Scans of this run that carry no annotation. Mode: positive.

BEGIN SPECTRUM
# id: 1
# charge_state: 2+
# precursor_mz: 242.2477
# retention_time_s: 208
mass | relative abundance
88.0763 | 5
142.1591 | 27
184.2063 | 9
186.2216 | 20
242.2488 | 100
END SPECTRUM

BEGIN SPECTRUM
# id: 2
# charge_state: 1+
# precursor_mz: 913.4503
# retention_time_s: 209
mass | relative abundance
104.1070 | 2
208.9012 | 1
302.2036 | 1
659.2944 | 2
660.2855 | 2
913.4514 | 100
END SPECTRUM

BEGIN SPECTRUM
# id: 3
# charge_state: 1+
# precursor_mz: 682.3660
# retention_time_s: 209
mass | relative abundance
60.0565 | 6
60.9817 | 9
87.8652 | 7
89.0601 | 11
104.1065 | 7
113.0509 | 6
253.9901 | 6
337.0192 | 13
337.3311 | 8
393.0852 | 14
431.7725 | 6
492.6688 | 6
525.1790 | 45
533.1851 | 8
581.2425 | 100
637.3060 | 53
END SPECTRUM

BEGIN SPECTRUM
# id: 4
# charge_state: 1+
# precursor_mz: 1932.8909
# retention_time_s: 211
mass | relative abundance
302.2074 | 1
659.2870 | 100
660.2904 | 36
700.3131 | 2
END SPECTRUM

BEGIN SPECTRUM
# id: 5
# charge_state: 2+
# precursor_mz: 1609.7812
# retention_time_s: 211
mass | relative abundance
302.1603 | 2
337.0242 | 2
393.0853 | 2
469.1159 | 2
525.1792 | 14
526.1823 | 3
581.2426 | 64
582.2461 | 21
583.2480 | 3
637.3054 | 100
638.3088 | 39
639.3126 | 6
END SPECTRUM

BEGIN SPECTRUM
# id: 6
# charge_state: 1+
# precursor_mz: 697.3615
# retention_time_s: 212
mass | relative abundance
60.0813 | 21
60.9791 | 18
81.9930 | 9
157.9785 | 10
337.0239 | 26
393.0858 | 25
400.2204 | 15
427.3073 | 10
469.1147 | 19
525.1841 | 46
581.2440 | 100
590.9470 | 10
637.3026 | 38
END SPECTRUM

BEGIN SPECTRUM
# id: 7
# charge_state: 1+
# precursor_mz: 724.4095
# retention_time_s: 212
mass | relative abundance
85.9854 | 2
88.0766 | 2
88.1126 | 100
232.1283 | 2
389.3567 | 2
397.8595 | 2
478.5145 | 2
513.9704 | 3
END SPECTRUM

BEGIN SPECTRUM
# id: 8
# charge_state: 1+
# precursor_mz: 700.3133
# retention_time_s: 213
mass | relative abundance
60.9822 | 2
659.2872 | 100
END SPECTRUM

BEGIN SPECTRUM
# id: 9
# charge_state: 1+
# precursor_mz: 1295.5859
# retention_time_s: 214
mass | relative abundance
104.1071 | 2
659.2870 | 100
660.2887 | 2
700.3119 | 2
END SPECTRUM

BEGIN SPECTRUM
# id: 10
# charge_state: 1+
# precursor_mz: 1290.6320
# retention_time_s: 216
mass | relative abundance
104.1072 | 11
183.1550 | 3
280.9546 | 4
302.2098 | 6
311.0488 | 3
335.2293 | 3
337.0241 | 6
393.0867 | 13
469.1183 | 5
525.1823 | 32
581.2430 | 100
637.3055 | 90
707.1577 | 3
END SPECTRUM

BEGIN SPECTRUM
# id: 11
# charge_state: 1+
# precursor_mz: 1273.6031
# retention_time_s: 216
mass | relative abundance
104.1075 | 8
202.1103 | 2
218.2008 | 4
239.0475 | 5
337.0237 | 13
393.0858 | 17
459.6943 | 3
469.1182 | 8
525.1798 | 40
581.2430 | 100
637.3050 | 42
805.7156 | 2
836.3508 | 2
839.9716 | 2
1163.5150 | 3
END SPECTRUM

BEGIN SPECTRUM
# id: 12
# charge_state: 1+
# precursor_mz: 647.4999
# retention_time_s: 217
mass | relative abundance
68.9479 | 2
81.0193 | 3
103.0443 | 2
150.0879 | 2
184.0730 | 14
185.0771 | 3
194.1158 | 7
206.1164 | 2
208.1315 | 2
220.1317 | 14
222.1097 | 2
228.0179 | 2
234.1476 | 3
236.1267 | 2
237.1341 | 2
248.1616 | 3
280.1521 | 6
318.2411 | 5
320.2577 | 4
334.2355 | 4
336.2511 | 4
350.2313 | 3
417.4942 | 2
629.4882 | 3
638.3184 | 2
647.4927 | 100
END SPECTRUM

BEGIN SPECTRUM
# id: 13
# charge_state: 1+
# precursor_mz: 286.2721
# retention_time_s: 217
mass | relative abundance
58.0658 | 1
241.2364 | 1
268.2993 | 2
286.2722 | 100
END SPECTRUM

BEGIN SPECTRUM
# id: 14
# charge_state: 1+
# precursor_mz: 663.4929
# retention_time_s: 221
mass | relative abundance
60.9462 | 2
90.0219 | 1
164.1046 | 2
178.1205 | 4
180.0995 | 6
184.0731 | 1
192.0994 | 2
194.1153 | 7
196.0946 | 15
210.1102 | 37
214.9173 | 9
222.1115 | 1
224.1259 | 4
240.1205 | 2
320.2561 | 26
366.2249 | 48
495.2659 | 4
543.3915 | 1
551.3279 | 2
663.4891 | 100
END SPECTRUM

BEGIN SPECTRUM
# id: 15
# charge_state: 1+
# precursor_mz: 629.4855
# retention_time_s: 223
mass | relative abundance
59.9002 | 1
89.0603 | 2
194.1160 | 1
215.7961 | 6
220.1300 | 2
295.7991 | 1
318.2385 | 1
332.2192 | 1
334.2354 | 2
348.2184 | 7
350.2296 | 2
443.3602 | 1
529.3987 | 3
549.2573 | 1
629.4872 | 100
END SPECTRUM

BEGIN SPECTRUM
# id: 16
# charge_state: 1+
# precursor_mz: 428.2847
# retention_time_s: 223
mass | relative abundance
215.7670 | 1
215.7927 | 2
309.2795 | 1
372.2241 | 2
428.2840 | 100
END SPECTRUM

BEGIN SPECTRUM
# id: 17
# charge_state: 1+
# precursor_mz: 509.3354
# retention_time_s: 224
mass | relative abundance
100.1125 | 4
120.9663 | 9
124.0280 | 2
145.9980 | 2
164.0085 | 2
195.0035 | 7
346.3341 | 21
386.3289 | 4
448.2833 | 16
466.2927 | 100
509.3372 | 16
END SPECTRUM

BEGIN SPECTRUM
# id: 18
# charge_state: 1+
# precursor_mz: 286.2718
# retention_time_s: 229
mass | relative abundance
218.0167 | 1
241.2363 | 1
286.2717 | 100
END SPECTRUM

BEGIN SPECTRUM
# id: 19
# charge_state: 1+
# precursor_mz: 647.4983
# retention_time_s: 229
mass | relative abundance
81.0193 | 4
90.0628 | 3
150.0888 | 6
164.1057 | 3
165.1131 | 3
184.0736 | 17
194.1150 | 12
194.1336 | 3
208.1302 | 5
217.7506 | 10
220.1307 | 31
222.1086 | 3
223.1184 | 9
236.1266 | 3
280.1521 | 13
303.0044 | 3
318.2378 | 3
320.2558 | 5
329.6569 | 3
334.2346 | 5
336.2530 | 6
350.2250 | 6
484.6830 | 3
545.1237 | 3
626.1141 | 3
629.4861 | 3
647.4906 | 100
END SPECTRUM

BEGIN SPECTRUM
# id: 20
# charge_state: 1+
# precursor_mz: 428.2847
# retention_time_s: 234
mass | relative abundance
62.9824 | 1
85.0290 | 1
182.8079 | 1
216.9401 | 1
216.9659 | 2
325.3295 | 1
372.2221 | 2
428.2844 | 100
END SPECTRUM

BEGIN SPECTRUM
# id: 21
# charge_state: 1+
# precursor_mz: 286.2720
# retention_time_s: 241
mass | relative abundance
58.0658 | 1
60.9799 | 1
241.2353 | 1
286.2722 | 100
END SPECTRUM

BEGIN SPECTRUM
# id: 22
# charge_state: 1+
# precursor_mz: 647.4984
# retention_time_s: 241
mass | relative abundance
60.9388 | 7
131.9261 | 4
146.8836 | 3
150.0893 | 7
194.1154 | 19
206.1158 | 6
208.1312 | 4
214.9265 | 16
214.9522 | 13
220.1309 | 28
222.1115 | 4
223.1186 | 11
234.1477 | 4
280.1530 | 31
318.2441 | 5
336.2505 | 5
350.2312 | 8
527.5967 | 4
647.4934 | 100
END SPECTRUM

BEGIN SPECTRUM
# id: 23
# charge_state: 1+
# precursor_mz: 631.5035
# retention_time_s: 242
mass | relative abundance
60.9817 | 2
194.1154 | 3
199.0449 | 1
220.1314 | 2
250.1419 | 2
318.2419 | 3
320.2586 | 1
328.0313 | 1
334.2354 | 3
336.2505 | 3
350.2296 | 5
352.2523 | 1
460.3790 | 2
474.3904 | 1
502.6994 | 1
503.3780 | 1
517.3967 | 1
631.5005 | 100
END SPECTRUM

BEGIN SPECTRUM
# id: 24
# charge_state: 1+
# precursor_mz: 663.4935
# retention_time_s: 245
mass | relative abundance
60.9729 | 4
76.9690 | 2
119.0687 | 2
164.1048 | 5
180.0994 | 13
184.0735 | 10
196.0942 | 15
210.1101 | 40
214.8324 | 9
214.8587 | 7
302.1620 | 3
320.2556 | 25
366.2247 | 39
439.2066 | 3
495.2677 | 7
551.3296 | 3
663.4899 | 100
END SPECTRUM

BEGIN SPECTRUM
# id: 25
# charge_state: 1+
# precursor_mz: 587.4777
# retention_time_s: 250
mass | relative abundance
60.9415 | 4
214.9235 | 16
290.2122 | 3
306.2056 | 7
334.2348 | 11
451.4006 | 2
587.4764 | 100
END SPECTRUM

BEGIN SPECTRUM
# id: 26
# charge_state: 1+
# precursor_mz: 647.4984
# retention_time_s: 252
mass | relative abundance
60.9114 | 4
94.0275 | 4
150.0887 | 10
180.0997 | 9
194.1147 | 25
206.1153 | 11
208.1311 | 5
215.1723 | 27
220.1305 | 66
223.1179 | 20
234.1471 | 4
266.1373 | 6
280.1515 | 35
302.2057 | 9
318.2399 | 11
320.2596 | 9
336.2514 | 9
350.2311 | 13
396.4361 | 5
647.4941 | 100
END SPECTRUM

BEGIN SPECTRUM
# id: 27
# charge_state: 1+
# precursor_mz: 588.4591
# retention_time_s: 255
mass | relative abundance
60.9413 | 3
60.9442 | 2
76.9136 | 2
214.9203 | 13
222.9259 | 2
227.1309 | 2
288.2057 | 2
291.1928 | 5
292.2240 | 8
302.1653 | 3
318.2383 | 3
319.2227 | 3
320.2557 | 13
341.2966 | 2
432.2697 | 2
455.7649 | 1
542.1889 | 2
588.4642 | 100
END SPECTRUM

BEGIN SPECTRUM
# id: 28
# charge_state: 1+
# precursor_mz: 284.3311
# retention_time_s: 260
mass | relative abundance
57.0705 | 1
284.3307 | 100
END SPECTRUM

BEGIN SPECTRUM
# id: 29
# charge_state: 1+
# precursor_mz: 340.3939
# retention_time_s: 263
mass | relative abundance
60.0813 | 1
155.1429 | 1
215.2316 | 1
215.2572 | 2
302.2038 | 1
312.2213 | 1
340.3939 | 100
END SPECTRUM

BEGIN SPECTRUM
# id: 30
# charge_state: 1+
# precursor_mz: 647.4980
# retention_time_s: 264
mass | relative abundance
60.0374 | 5
138.0698 | 5
150.0892 | 6
180.0997 | 11
194.1154 | 23
206.1154 | 17
217.2522 | 23
220.1310 | 75
223.1183 | 14
280.1518 | 28
304.1199 | 6
318.2415 | 8
320.2587 | 9
336.2539 | 9
350.2316 | 7
647.4931 | 100
END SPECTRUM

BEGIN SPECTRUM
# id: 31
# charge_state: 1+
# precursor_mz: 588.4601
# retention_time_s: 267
mass | relative abundance
59.8924 | 1
60.9843 | 1
60.9874 | 2
64.0785 | 1
79.0117 | 1
214.7822 | 5
214.8088 | 7
291.1918 | 5
292.2250 | 9
302.1623 | 2
319.2250 | 5
320.2557 | 13
362.3887 | 1
435.3839 | 1
588.4626 | 100
END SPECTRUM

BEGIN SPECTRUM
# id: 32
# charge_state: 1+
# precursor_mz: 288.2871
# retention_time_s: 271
mass | relative abundance
90.9769 | 1
217.8199 | 1
288.2875 | 100
END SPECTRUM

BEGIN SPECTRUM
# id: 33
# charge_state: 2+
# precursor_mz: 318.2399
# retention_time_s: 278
mass | relative abundance
54.4744 | 1
56.0501 | 1
60.6679 | 1
79.7570 | 1
94.3513 | 1
107.5341 | 1
122.0820 | 2
204.4015 | 1
210.6234 | 1
217.8344 | 3
270.2793 | 8
272.8537 | 2
318.2405 | 100
336.2197 | 2
END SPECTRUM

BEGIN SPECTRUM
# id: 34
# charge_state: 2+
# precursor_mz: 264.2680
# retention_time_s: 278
mass | relative abundance
55.0549 | 1
57.0704 | 1
67.0547 | 1
69.0704 | 1
71.0861 | 1
81.0704 | 2
82.0655 | 1
83.0859 | 1
84.0812 | 1
91.0547 | 1
93.0703 | 2
95.0860 | 3
96.0811 | 2
97.1014 | 1
107.0864 | 2
109.1013 | 2
110.0965 | 1
110.1046 | 1
111.1171 | 1
121.1018 | 2
123.1169 | 1
124.1122 | 1
135.1167 | 1
149.1328 | 1
217.8157 | 1
246.2289 | 1
247.2423 | 1
264.2685 | 100
END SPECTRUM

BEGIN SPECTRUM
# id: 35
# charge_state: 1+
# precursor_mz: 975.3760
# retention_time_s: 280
mass | relative abundance
104.1074 | 5
115.1066 | 1
130.1183 | 1
164.0656 | 1
164.0991 | 1
167.0855 | 1
170.8858 | 2
206.1076 | 1
214.7890 | 10
511.1376 | 6
512.1436 | 3
597.4708 | 1
745.3604 | 2
911.4386 | 1
975.3740 | 100
END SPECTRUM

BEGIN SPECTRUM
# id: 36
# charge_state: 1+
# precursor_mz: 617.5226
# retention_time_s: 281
mass | relative abundance
60.9748 | 1
214.8361 | 2
214.8623 | 2
318.2409 | 1
319.2453 | 1
336.2503 | 11
338.2638 | 1
354.2111 | 2
617.5224 | 100
END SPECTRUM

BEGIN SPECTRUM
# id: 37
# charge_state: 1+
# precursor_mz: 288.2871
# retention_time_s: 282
mass | relative abundance
288.2873 | 100
END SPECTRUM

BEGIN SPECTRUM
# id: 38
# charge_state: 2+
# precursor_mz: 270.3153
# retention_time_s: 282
mass | relative abundance
55.2313 | 1
57.0706 | 27
60.9839 | 1
60.9869 | 1
71.0861 | 22
75.2069 | 1
81.7209 | 1
83.0862 | 1
85.1018 | 14
88.0764 | 2
99.1173 | 1
102.0919 | 1
107.6765 | 1
123.4672 | 1
127.1485 | 1
183.0443 | 1
195.4019 | 1
214.8045 | 6
270.3159 | 100
END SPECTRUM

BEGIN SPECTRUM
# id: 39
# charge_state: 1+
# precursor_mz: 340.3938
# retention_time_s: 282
mass | relative abundance
57.0705 | 1
60.0814 | 1
95.0856 | 1
176.0008 | 1
186.0220 | 1
190.0176 | 1
200.0384 | 1
340.3939 | 100
END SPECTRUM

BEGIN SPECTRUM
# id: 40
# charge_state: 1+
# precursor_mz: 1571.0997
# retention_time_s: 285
mass | relative abundance
125.0000 | 2
184.0733 | 65
215.0137 | 5
258.1119 | 1
341.3048 | 2
506.3609 | 14
524.3712 | 100
538.3866 | 2
627.4681 | 1
1047.7344 | 5
END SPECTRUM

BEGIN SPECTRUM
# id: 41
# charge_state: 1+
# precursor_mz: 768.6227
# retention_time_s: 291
mass | relative abundance
60.9858 | 5
184.0733 | 3
214.8178 | 17
302.1573 | 3
306.2952 | 2
318.2406 | 4
471.3558 | 39
473.3719 | 28
768.6219 | 100
END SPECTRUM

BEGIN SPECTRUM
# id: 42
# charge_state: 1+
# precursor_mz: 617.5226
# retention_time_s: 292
mass | relative abundance
60.9748 | 1
214.8471 | 4
318.2425 | 1
319.2439 | 1
320.2578 | 1
321.2610 | 1
335.2402 | 1
336.2505 | 10
338.2669 | 1
617.5224 | 100
END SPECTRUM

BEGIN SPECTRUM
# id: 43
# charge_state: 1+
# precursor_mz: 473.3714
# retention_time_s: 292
mass | relative abundance
60.9035 | 1
90.9767 | 1
157.0831 | 1
191.1155 | 17
192.0992 | 1
209.1263 | 1
210.1102 | 20
215.0663 | 1
215.0916 | 3
302.1677 | 1
473.3722 | 100
END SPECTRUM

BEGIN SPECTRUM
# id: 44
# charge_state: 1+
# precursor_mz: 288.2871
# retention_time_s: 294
mass | relative abundance
214.8054 | 2
288.2873 | 100
END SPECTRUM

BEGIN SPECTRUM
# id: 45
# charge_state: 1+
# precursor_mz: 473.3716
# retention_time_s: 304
mass | relative abundance
60.9728 | 1
60.9762 | 1
191.1154 | 18
192.0998 | 1
209.1262 | 1
210.1102 | 21
214.8468 | 4
473.3717 | 100
END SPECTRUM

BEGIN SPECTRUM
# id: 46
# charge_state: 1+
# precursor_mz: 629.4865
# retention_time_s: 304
mass | relative abundance
57.0703 | 2
60.9834 | 5
89.0601 | 5
133.0860 | 4
162.2077 | 3
206.1145 | 4
214.8034 | 22
214.8278 | 3
220.1307 | 6
232.1675 | 4
248.1255 | 7
262.1411 | 20
276.1573 | 67
276.1885 | 2
290.1723 | 9
316.2252 | 3
332.2188 | 5
336.2507 | 15
348.2122 | 4
350.2314 | 12
498.0682 | 2
511.2128 | 2
527.4175 | 12
629.4860 | 100
END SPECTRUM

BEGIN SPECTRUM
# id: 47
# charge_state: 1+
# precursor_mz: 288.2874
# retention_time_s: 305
mass | relative abundance
90.9770 | 1
288.2874 | 100
END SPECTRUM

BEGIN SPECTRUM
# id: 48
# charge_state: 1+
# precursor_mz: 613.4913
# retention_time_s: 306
mass | relative abundance
60.0674 | 2
89.0601 | 3
135.0028 | 2
194.1148 | 4
216.8514 | 8
318.2407 | 5
332.2206 | 9
334.2367 | 5
494.7773 | 2
613.4915 | 100
END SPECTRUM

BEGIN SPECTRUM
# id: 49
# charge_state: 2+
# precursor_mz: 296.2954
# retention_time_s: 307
mass | relative abundance
57.0706 | 8
58.0660 | 7
60.9824 | 2
67.0549 | 4
69.0707 | 4
71.0863 | 5
81.0705 | 6
83.0863 | 4
85.1018 | 3
95.0858 | 7
97.1016 | 3
109.1016 | 4
114.0919 | 2
121.1019 | 3
123.1171 | 2
127.1121 | 3
128.1073 | 3
135.1171 | 5
141.1277 | 2
142.1228 | 2
149.1333 | 2
153.1279 | 3
156.1383 | 2
163.1484 | 2
233.2268 | 2
243.2115 | 2
279.2324 | 9
296.2956 | 100
END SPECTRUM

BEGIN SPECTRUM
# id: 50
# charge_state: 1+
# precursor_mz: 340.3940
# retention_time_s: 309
mass | relative abundance
218.1761 | 1
340.3940 | 100
END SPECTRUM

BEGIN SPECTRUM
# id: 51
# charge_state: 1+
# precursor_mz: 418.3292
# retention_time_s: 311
mass | relative abundance
54.0536 | 15
55.9569 | 18
193.1692 | 17
217.7632 | 53
269.3306 | 18
274.2145 | 100
407.4995 | 17
END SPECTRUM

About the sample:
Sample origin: Mus musculus
Mass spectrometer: Thermo Q Exactive HF-X Orbitrap
Extract: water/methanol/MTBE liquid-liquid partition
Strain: C57BL/6J
Material: liver
Genotype: wild type
Method: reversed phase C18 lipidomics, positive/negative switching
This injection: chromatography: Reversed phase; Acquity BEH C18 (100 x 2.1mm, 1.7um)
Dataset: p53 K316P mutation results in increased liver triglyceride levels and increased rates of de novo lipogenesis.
